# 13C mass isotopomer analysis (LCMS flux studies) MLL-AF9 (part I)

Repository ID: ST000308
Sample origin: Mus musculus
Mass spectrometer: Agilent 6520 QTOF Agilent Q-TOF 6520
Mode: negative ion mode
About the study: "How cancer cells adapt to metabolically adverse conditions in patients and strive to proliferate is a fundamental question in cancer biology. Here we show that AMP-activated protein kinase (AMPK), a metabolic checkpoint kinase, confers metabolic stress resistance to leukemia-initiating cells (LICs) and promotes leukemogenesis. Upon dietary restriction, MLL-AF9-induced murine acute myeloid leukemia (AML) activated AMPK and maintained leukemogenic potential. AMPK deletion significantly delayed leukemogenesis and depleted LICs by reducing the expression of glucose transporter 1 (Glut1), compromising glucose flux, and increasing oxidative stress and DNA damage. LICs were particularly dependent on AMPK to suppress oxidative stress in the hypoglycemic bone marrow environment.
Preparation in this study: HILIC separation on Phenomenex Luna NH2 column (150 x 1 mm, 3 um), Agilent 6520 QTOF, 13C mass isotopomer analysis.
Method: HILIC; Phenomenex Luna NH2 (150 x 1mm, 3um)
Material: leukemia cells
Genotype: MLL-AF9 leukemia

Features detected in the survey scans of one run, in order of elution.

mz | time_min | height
767.551 | 9.04 | 1.8e3
144.030 | 9.04 | 1.7e3
248.042 | 9.04 | 1.3e3
365.135 | 9.05 | 4.8e3
172.061 | 9.05 | 2.9e3
171.042 | 9.05 | 1.5e3
697.175 | 9.05 | 1.4e3
696.176 | 9.05 | 1.3e3
782.549 | 9.07 | 2.1e3
661.543 | 9.07 | 1.9e3
750.542 | 9.07 | 1.8e3
655.337 | 9.07 | 1.6e3
423.096 | 9.07 | 1.3e3
828.599 | 9.09 | 4.1e3
687.607 | 9.09 | 1.4e3
212.023 | 9.10 | 4.6e3
660.561 | 9.10 | 2.1e3
748.526 | 9.10 | 2.0e3
729.558 | 9.10 | 1.3e3
599.232 | 9.10 | 1.3e3
520.265 | 9.12 | 2.9e3
274.049 | 9.12 | 2.3e3
718.482 | 9.12 | 1.4e3
723.506 | 9.12 | 1.4e3
768.540 | 9.14 | 1.6e3
762.542 | 9.14 | 1.5e3
254.079 | 9.15 | 1.8e3
157.026 | 9.15 | 1.6e3
389.120 | 9.15 | 1.3e3
579.076 | 9.17 | 3.6e3
251.104 | 9.17 | 1.7e3
701.508 | 9.17 | 1.6e3
808.561 | 9.17 | 1.4e3
659.549 | 9.19 | 4.3e3
203.102 | 9.19 | 3.7e3
400.053 | 9.19 | 1.8e3
364.149 | 9.19 | 1.7e3
289.061 | 9.19 | 1.5e3
347.087 | 9.19 | 1.5e3
523.107 | 9.19 | 1.2e3
675.487 | 9.20 | 2.1e3
702.532 | 9.20 | 1.3e3
642.593 | 9.22 | 1.7e3
189.035 | 9.22 | 1.5e3
482.285 | 9.22 | 1.3e3
232.922 | 9.22 | 1.3e3
647.463 | 9.24 | 2.4e3
291.096 | 9.24 | 1.3e3
496.266 | 9.25 | 5.9e3
806.564 | 9.25 | 4.8e3
805.568 | 9.25 | 4.7e3
126.019 | 9.25 | 2.2e3
661.539 | 9.25 | 2.0e3
343.156 | 9.25 | 1.6e3
848.646 | 9.27 | 3.6e3
744.538 | 9.29 | 2.3e3
660.553 | 9.29 | 2.1e3
646.453 | 9.29 | 2.1e3
747.514 | 9.30 | 4.9e3
465.142 | 9.30 | 3.1e3
711.320 | 9.30 | 2.8e3
130.043 | 9.30 | 2.4e3
331.102 | 9.30 | 1.7e3
251.102 | 9.30 | 1.6e3
914.583 | 9.30 | 1.4e3
134.893 | 9.30 | 1.3e3
162.838 | 9.30 | 1.2e3
465.149 | 9.32 | 2.9e3
849.638 | 9.32 | 2.7e3
678.465 | 9.32 | 1.3e3
406.158 | 9.34 | 1.8e3
152.995 | 9.34 | 1.5e3
515.276 | 9.35 | 1.3e3
322.077 | 9.37 | 5.1e3
913.580 | 9.37 | 2.3e3
134.059 | 9.37 | 2.2e3
130.046 | 9.39 | 3.0e3
230.112 | 9.39 | 2.4e3
443.234 | 9.39 | 2.0e3
321.080 | 9.39 | 2.0e3
869.410 | 9.40 | 1.8e3
874.373 | 9.42 | 1.8e3
189.084 | 9.44 | 1.5e3
687.601 | 9.44 | 1.4e3
178.050 | 9.45 | 5.3e3
399.051 | 9.45 | 3.0e3
249.031 | 9.47 | 5.2e3
840.406 | 9.47 | 2.8e3
401.048 | 9.47 | 1.6e3
115.026 | 9.47 | 1.3e3
847.640 | 9.49 | 4.7e3
638.208 | 9.49 | 2.1e3
445.220 | 9.49 | 1.5e3
285.098 | 9.52 | 2.5e3
133.050 | 9.52 | 2.1e3
713.186 | 9.52 | 1.6e3
781.551 | 9.54 | 5.1e3
70.030 | 9.54 | 3.1e3
998.482 | 9.54 | 1.6e3
189.004 | 9.55 | 5.0e3
772.522 | 9.55 | 3.1e3
830.597 | 9.55 | 1.7e3
850.646 | 9.55 | 1.6e3
339.033 | 9.55 | 1.6e3
773.153 | 9.55 | 1.3e3
95.025 | 9.57 | 3.6e3
206.046 | 9.57 | 1.5e3
191.001 | 9.59 | 1.7e3
254.078 | 9.59 | 1.4e3
389.117 | 9.59 | 1.2e3
765.542 | 9.60 | 4.4e3
872.577 | 9.60 | 1.8e3
116.034 | 9.60 | 1.5e3
697.172 | 9.60 | 1.3e3
322.076 | 9.62 | 3.0e3
868.407 | 9.64 | 3.4e3
849.641 | 9.64 | 3.0e3
509.224 | 9.64 | 2.5e3
289.061 | 9.64 | 1.8e3
176.051 | 9.64 | 1.4e3
669.611 | 9.64 | 1.4e3
229.080 | 9.64 | 1.3e3
288.067 | 9.65 | 1.3e3
807.565 | 9.67 | 2.5e3
230.112 | 9.67 | 2.0e3
134.893 | 9.67 | 1.3e3
327.031 | 9.69 | 4.1e3
164.037 | 9.69 | 3.0e3
661.534 | 9.69 | 1.8e3
388.134 | 9.69 | 1.5e3
276.050 | 9.69 | 1.3e3
283.263 | 9.72 | 2.6e3
749.529 | 9.72 | 1.9e3
580.080 | 9.72 | 1.6e3
522.109 | 9.74 | 3.1e3
445.223 | 9.74 | 1.5e3
443.234 | 9.77 | 2.0e3
369.240 | 9.80 | 2.8e3
185.055 | 9.80 | 2.3e3
818.566 | 9.80 | 1.4e3
701.510 | 9.80 | 1.3e3
695.174 | 9.82 | 2.3e3
671.465 | 9.82 | 2.3e3
248.043 | 9.82 | 1.6e3
235.180 | 9.82 | 1.3e3
647.461 | 9.84 | 2.5e3
261.056 | 9.84 | 2.0e3
645.449 | 9.85 | 4.5e3
619.433 | 9.85 | 3.9e3
368.245 | 9.85 | 2.3e3
347.086 | 9.85 | 1.9e3
688.492 | 9.87 | 4.9e3
501.098 | 9.87 | 4.8e3
210.998 | 9.87 | 3.3e3
344.145 | 9.87 | 3.1e3
189.086 | 9.87 | 2.5e3
288.067 | 9.87 | 1.6e3
276.930 | 9.87 | 1.5e3
465.138 | 9.89 | 3.0e3
283.068 | 9.89 | 2.6e3
193.039 | 9.89 | 2.5e3
673.479 | 9.89 | 2.5e3
391.287 | 9.90 | 1.9e3
256.059 | 9.92 | 4.6e3
675.490 | 9.92 | 2.1e3
871.683 | 9.92 | 1.6e3
762.555 | 9.94 | 2.5e3
248.045 | 9.94 | 1.7e3
701.506 | 9.94 | 1.5e3
689.496 | 9.95 | 2.4e3
259.920 | 9.95 | 1.7e3
276.933 | 9.95 | 1.4e3
194.037 | 9.97 | 4.0e3
626.251 | 9.97 | 1.6e3
795.542 | 9.99 | 1.6e3
74.025 | 9.99 | 1.3e3
317.093 | 10.00 | 1.5e3
830.596 | 10.00 | 1.3e3
271.153 | 10.00 | 1.3e3
715.512 | 10.02 | 3.4e3
162.042 | 10.02 | 2.4e3
347.092 | 10.02 | 2.1e3
330.080 | 10.02 | 1.9e3
289.064 | 10.02 | 1.7e3
155.008 | 10.02 | 1.5e3
314.906 | 10.04 | 1.7e3
523.112 | 10.05 | 1.3e3
215.055 | 10.07 | 4.2e3
329.093 | 10.07 | 2.4e3
281.114 | 10.07 | 2.0e3
276.930 | 10.07 | 1.4e3
311.167 | 10.07 | 1.3e3
748.521 | 10.09 | 2.1e3
443.234 | 10.09 | 2.0e3
389.122 | 10.09 | 1.6e3
111.018 | 10.10 | 3.7e3
276.053 | 10.10 | 1.5e3
701.505 | 10.10 | 1.4e3
522.110 | 10.12 | 2.6e3
188.071 | 10.12 | 2.0e3
390.126 | 10.12 | 1.3e3
274.051 | 10.14 | 3.5e3
423.093 | 10.14 | 2.0e3
125.071 | 10.14 | 1.5e3
216.055 | 10.14 | 1.3e3
256.079 | 10.15 | 4.8e3
143.105 | 10.15 | 1.7e3
332.064 | 10.17 | 4.8e3
140.011 | 10.17 | 4.5e3
272.006 | 10.17 | 3.8e3
193.038 | 10.17 | 2.0e3
330.125 | 10.19 | 2.2e3
443.235 | 10.19 | 2.0e3
193.040 | 10.19 | 1.9e3
776.401 | 10.19 | 1.7e3
317.096 | 10.19 | 1.6e3
204.070 | 10.19 | 1.5e3
260.918 | 10.19 | 1.3e3
697.175 | 10.19 | 1.3e3
210.999 | 10.20 | 4.2e3
581.075 | 10.20 | 2.2e3
347.087 | 10.20 | 2.0e3
127.049 | 10.20 | 1.8e3
210.931 | 10.22 | 2.8e3
288.071 | 10.22 | 1.6e3
334.056 | 10.24 | 1.9e3
445.134 | 10.24 | 1.8e3
763.561 | 10.24 | 1.3e3
171.137 | 10.25 | 1.7e3
463.200 | 10.25 | 1.4e3
390.129 | 10.25 | 1.3e3
598.282 | 10.25 | 1.3e3
129.064 | 10.25 | 1.2e3
350.108 | 10.27 | 4.9e3
175.055 | 10.27 | 4.6e3
776.410 | 10.27 | 2.3e3
823.570 | 10.27 | 1.3e3
333.089 | 10.27 | 1.2e3
345.090 | 10.29 | 4.3e3
331.108 | 10.29 | 2.9e3
812.534 | 10.29 | 2.2e3
317.095 | 10.29 | 1.5e3
401.044 | 10.29 | 1.4e3
263.074 | 10.30 | 3.1e3
261.056 | 10.30 | 2.2e3
334.061 | 10.30 | 1.9e3
389.126 | 10.30 | 1.4e3
316.061 | 10.30 | 1.4e3
393.278 | 10.32 | 2.3e3
205.074 | 10.32 | 1.4e3
256.085 | 10.34 | 5.7e3
796.541 | 10.34 | 1.6e3
389.120 | 10.34 | 1.5e3
276.048 | 10.34 | 1.3e3
740.519 | 10.35 | 4.2e3
329.096 | 10.35 | 2.4e3
195.033 | 10.35 | 1.4e3
239.003 | 10.37 | 2.9e3
111.011 | 10.37 | 2.2e3
136.034 | 10.37 | 1.4e3
383.113 | 10.39 | 4.7e3
237.086 | 10.39 | 1.8e3
188.073 | 10.39 | 1.7e3
155.056 | 10.39 | 1.6e3
580.512 | 10.39 | 1.3e3
327.033 | 10.40 | 3.4e3
330.079 | 10.40 | 2.1e3
768.535 | 10.40 | 2.1e3
741.525 | 10.40 | 1.7e3
306.073 | 10.40 | 1.7e3
761.518 | 10.42 | 3.4e3
388.131 | 10.42 | 2.6e3
723.509 | 10.42 | 2.0e3
788.540 | 10.42 | 1.4e3
849.646 | 10.45 | 2.5e3
143.103 | 10.45 | 1.5e3
329.093 | 10.47 | 2.4e3
271.097 | 10.47 | 1.4e3
795.546 | 10.49 | 1.9e3
161.841 | 10.49 | 1.5e3
393.274 | 10.50 | 1.9e3
216.097 | 10.50 | 1.6e3
661.537 | 10.50 | 1.5e3
426.162 | 10.52 | 1.6e3
188.075 | 10.52 | 1.5e3
159.844 | 10.52 | 1.4e3
579.078 | 10.54 | 2.5e3
267.097 | 10.54 | 2.2e3
445.130 | 10.54 | 1.5e3
580.513 | 10.54 | 1.3e3
202.082 | 10.54 | 1.3e3
303.078 | 10.54 | 1.2e3
205.079 | 10.57 | 2.1e3
276.933 | 10.57 | 1.7e3
210.995 | 10.57 | 1.5e3
397.145 | 10.57 | 1.4e3
242.078 | 10.59 | 2.5e3
396.140 | 10.62 | 4.4e3
316.979 | 10.62 | 1.7e3
356.993 | 10.62 | 1.4e3
311.911 | 10.64 | 1.7e3
432.120 | 10.65 | 2.4e3
210.931 | 10.67 | 4.2e3
274.052 | 10.67 | 2.2e3
236.075 | 10.67 | 1.4e3
175.047 | 10.69 | 4.5e3
862.546 | 10.69 | 1.7e3
289.063 | 10.69 | 1.3e3
331.102 | 10.70 | 2.5e3
522.110 | 10.70 | 1.7e3
196.901 | 10.70 | 1.5e3
406.157 | 10.70 | 1.4e3
307.113 | 10.72 | 2.2e3
336.897 | 10.74 | 3.8e3
364.888 | 10.75 | 1.5e3
772.501 | 10.77 | 1.5e3
233.923 | 10.79 | 2.8e3
214.914 | 10.79 | 1.9e3
838.518 | 10.80 | 1.6e3
209.933 | 10.80 | 1.2e3
287.908 | 10.82 | 1.4e3
871.687 | 10.84 | 1.6e3
292.890 | 10.85 | 2.0e3
796.508 | 10.85 | 1.5e3
775.902 | 10.87 | 3.5e3
311.907 | 10.87 | 1.8e3
285.098 | 10.87 | 1.5e3
777.401 | 10.89 | 1.5e3
328.758 | 10.89 | 1.4e3
805.987 | 10.90 | 5.6e3
757.915 | 10.92 | 2.1e3
271.100 | 10.92 | 1.5e3
877.444 | 10.97 | 2.1e3
878.447 | 10.97 | 1.9e3
877.945 | 11.02 | 1.8e3
255.159 | 11.07 | 5.1e3
261.053 | 11.07 | 1.3e3
442.675 | 11.09 | 2.7e3
324.761 | 11.09 | 1.8e3
305.022 | 11.10 | 1.4e3
386.713 | 11.10 | 1.4e3
116.972 | 11.12 | 5.2e3
501.095 | 11.12 | 1.6e3
152.882 | 11.14 | 4.3e3
154.879 | 11.14 | 1.5e3
444.672 | 11.17 | 2.9e3
500.634 | 11.19 | 1.9e3
504.628 | 11.19 | 1.8e3
212.838 | 11.19 | 1.3e3
150.885 | 11.20 | 4.2e3
502.631 | 11.20 | 2.4e3
208.844 | 11.22 | 1.9e3
446.669 | 11.22 | 1.9e3
305.019 | 11.22 | 1.8e3
214.911 | 11.22 | 1.3e3
272.794 | 11.24 | 3.0e3
780.539 | 11.24 | 1.4e3
94.925 | 11.25 | 4.4e3
330.752 | 11.25 | 1.5e3
558.592 | 11.25 | 1.4e3
904.272 | 11.25 | 1.3e3
326.758 | 11.27 | 3.3e3
328.755 | 11.29 | 2.7e3
560.590 | 11.29 | 2.1e3
223.020 | 11.29 | 1.6e3
796.506 | 11.29 | 1.6e3
274.047 | 11.29 | 1.3e3
380.255 | 11.32 | 3.2e3
562.587 | 11.32 | 1.6e3
210.841 | 11.34 | 2.6e3
118.969 | 11.34 | 2.1e3
384.716 | 11.34 | 1.6e3
210.968 | 11.37 | 1.4e3
334.125 | 11.39 | 3.0e3
805.986 | 11.42 | 4.5e3
331.918 | 11.44 | 2.5e3
465.154 | 11.45 | 1.9e3
292.892 | 11.45 | 1.8e3
796.522 | 11.54 | 1.4e3
364.891 | 11.54 | 1.3e3
161.056 | 11.60 | 1.3e3
274.050 | 11.62 | 1.4e3
165.039 | 11.65 | 4.2e3
332.915 | 11.65 | 3.6e3
819.591 | 11.65 | 1.4e3
261.056 | 11.69 | 1.4e3
198.953 | 11.70 | 2.6e3
326.033 | 11.70 | 1.2e3
191.066 | 11.74 | 4.2e3
302.999 | 11.74 | 2.8e3
171.006 | 11.74 | 1.8e3
327.030 | 11.75 | 2.1e3
233.078 | 11.77 | 2.4e3
465.148 | 11.77 | 1.9e3
232.092 | 11.77 | 1.8e3
287.910 | 11.79 | 1.5e3
179.055 | 11.82 | 3.2e3
259.104 | 11.82 | 1.5e3
233.923 | 11.84 | 4.0e3
299.023 | 11.84 | 4.0e3
